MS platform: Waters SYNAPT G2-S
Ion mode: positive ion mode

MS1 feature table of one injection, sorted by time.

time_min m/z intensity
0.76 230.886 5.0e2
0.78 170.972 4.8e2
0.83 98.954 6.4e2
1.05 214.914 8.1e2
1.05 191.936 5.2e2
1.16 90.969 5.6e2
1.16 137.981 8.1e2
1.16 226.948 6.5e2
1.18 301.076 6.4e2
1.21 192.156 4.7e2
1.21 142.956 4.5e2
1.25 170.972 9.6e2
1.25 268.910 7.7e2
1.25 191.936 5.7e2
1.25 140.960 4.4e2
1.25 184.988 5.1e2
1.25 195.907 4.7e2
1.25 154.976 4.6e2
1.55 137.981 7.4e2
1.85 170.972 5.2e2
1.88 137.981 7.4e2
1.94 139.981 4.7e2
2.22 200.141 5.4e2
2.27 98.954 6.0e2
2.37 191.138 6.9e2
2.54 200.141 4.7e2
2.60 100.950 4.5e2
2.66 104.001 4.5e2
2.71 230.887 5.0e2
2.90 191.138 6.6e2
3.00 191.936 5.6e2
3.42 230.887 4.6e2
3.47 98.954 5.9e2
3.53 170.973 5.7e2
3.62 230.887 4.4e2
4.02 194.113 6.0e2
4.18 98.954 5.0e2
4.19 139.982 4.7e2
4.27 280.093 6.4e2
4.51 173.073 7.6e2
4.55 194.113 4.9e2
4.59 191.136 4.6e2
4.59 192.155 4.4e2
4.82 98.954 5.4e2
4.90 139.981 4.5e2
5.01 217.101 2.9e3
5.08 157.077 1.0e3
5.19 157.078 1.2e3
5.31 219.051 9.4e2
5.45 261.129 1.3e3
5.46 104.001 5.4e2
5.49 102.006 4.4e2
5.51 280.096 9.3e2
5.65 98.954 6.1e2
5.67 84.952 1.4e3
5.75 183.108 4.4e2
5.85 283.174 6.0e2
5.86 305.158 7.6e2
6.10 98.954 6.1e2
6.14 192.155 5.2e2
6.17 327.200 5.8e2
6.18 349.186 1.1e3
6.19 327.204 7.5e2
6.23 191.138 5.5e2
6.25 72.930 7.4e2
6.29 126.965 4.6e2
6.29 231.117 5.8e2
6.31 173.073 4.8e2
6.44 213.106 1.8e3
6.45 214.914 4.5e2
6.48 371.231 8.7e2
6.48 393.214 8.5e2
6.50 301.075 5.0e2
6.50 257.098 4.6e2
6.63 277.095 1.2e3
6.64 215.121 1.2e4
6.65 112.948 4.8e2
6.73 195.907 5.3e2
6.76 432.285 7.8e2
6.78 437.241 5.0e2
6.85 190.928 4.8e2
6.90 98.954 6.3e2
6.90 139.981 5.8e2
6.91 200.141 4.6e2
6.93 219.050 4.4e2
6.94 459.287 6.6e2
6.97 476.315 9.8e2
6.97 481.273 7.1e2
6.97 497.246 4.6e2
7.05 199.090 5.7e2
7.12 520.346 1.4e3
7.12 525.302 7.3e2
7.14 72.930 6.6e2
7.14 503.317 5.6e2
7.14 213.108 5.2e2
7.15 301.076 5.6e2
7.21 217.101 7.2e2
7.24 564.374 1.2e3
7.24 569.329 5.6e2
7.35 608.400 6.1e2
